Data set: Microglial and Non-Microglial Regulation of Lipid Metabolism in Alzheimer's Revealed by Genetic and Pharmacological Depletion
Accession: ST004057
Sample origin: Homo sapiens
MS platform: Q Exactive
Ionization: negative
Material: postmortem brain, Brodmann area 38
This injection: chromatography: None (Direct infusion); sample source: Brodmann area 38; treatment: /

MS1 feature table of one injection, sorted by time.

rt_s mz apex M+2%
145 983.838 6.7e4 -
145 692.461 4.9e4 -
145 560.330 4.2e4 -
146 566.537 7.3e4 -
146 729.010 6.9e4 -
146 869.528 6.7e4 -
146 900.615 6.4e4 -
146 712.434 6.3e4 -
146 807.567 6.3e4 -
146 849.504 6.2e4 -
146 675.364 6.2e4 -
146 753.485 6.1e4 -
146 996.555 6.1e4 -
146 743.536 6.1e4 -
146 892.479 5.8e4 -
146 764.003 5.3e4 -
146 828.548 5.0e4 -
146 651.401 4.8e4 -
146 838.586 4.5e4 -
147 580.358 7.7e4 -
147 915.580 6.3e4 -
147 980.559 5.6e4 -
147 588.488 7.5e4 -
147 919.630 6.7e4 -
147 942.919 6.4e4 -
147 694.950 6.0e4 -
147 736.434 5.5e4 -
147 636.346 5.3e4 -
148 879.493 7.5e4 -
148 741.482 5.5e4 -
148 843.530 5.3e4 -
148 766.564 5.0e4 -
148 619.376 4.0e4 -
149 723.510 5.9e4 -
149 699.490 4.7e4 -
149 551.185 6.4e4 -
149 963.482 6.2e4 -
149 658.439 6.1e4 -
149 994.469 5.6e4 -
150 700.982 4.8e4 -
150 844.538 6.4e4 -
150 904.645 6.4e4 -
150 752.543 6.4e4 -
150 634.331 5.7e4 -
150 932.468 4.9e4 -
150 701.989 4.7e4 -
151 863.613 6.9e4 -
151 736.387 6.8e4 -
151 872.529 6.5e4 -
151 678.356 6.0e4 -
151 834.782 5.6e4 -
151 759.472 5.5e4 -
151 607.883 4.9e4 -
151 762.514 4.3e4 -
152 752.554 4.7e4 -
154 777.505 6.6e4 -
154 872.833 6.0e4 -
154 740.480 5.6e4 -
154 773.485 5.8e4 -
155 665.434 7.7e4 -
155 893.529 7.2e4 -
155 842.926 6.7e4 -
155 556.299 6.2e4 -
155 660.547 6.1e4 -
155 717.520 6.0e4 -
155 831.531 7.6e4 -
155 785.546 7.1e4 -
155 914.631 6.1e4 -
155 593.231 6.0e4 -
155 843.587 5.7e4 -
155 583.467 4.8e4 -
156 847.524 5.1e4 -
156 659.380 6.3e4 -
156 818.563 5.2e4 -
157 725.932 7.1e4 -
157 602.340 5.1e4 -
157 560.471 5.0e4 -
157 818.947 3.7e4 -
159 573.325 6.9e4 -
159 802.951 6.1e4 -
160 900.514 7.6e4 -
160 602.966 6.9e4 -
160 736.848 6.5e4 -
160 560.330 6.4e4 -
160 756.930 5.5e4 -
160 714.392 7.6e4 -
160 557.331 7.5e4 -
160 790.932 7.1e4 -
160 736.945 7.1e4 -
160 743.536 6.5e4 -
160 613.381 6.2e4 -
160 658.439 4.9e4 -
161 916.492 6.3e4 -
161 701.414 6.6e4 -
161 827.512 6.4e4 -
161 893.529 6.3e4 -
161 994.470 6.0e4 -
161 725.932 5.3e4 -
161 783.493 4.0e4 -
162 718.460 7.5e4 -
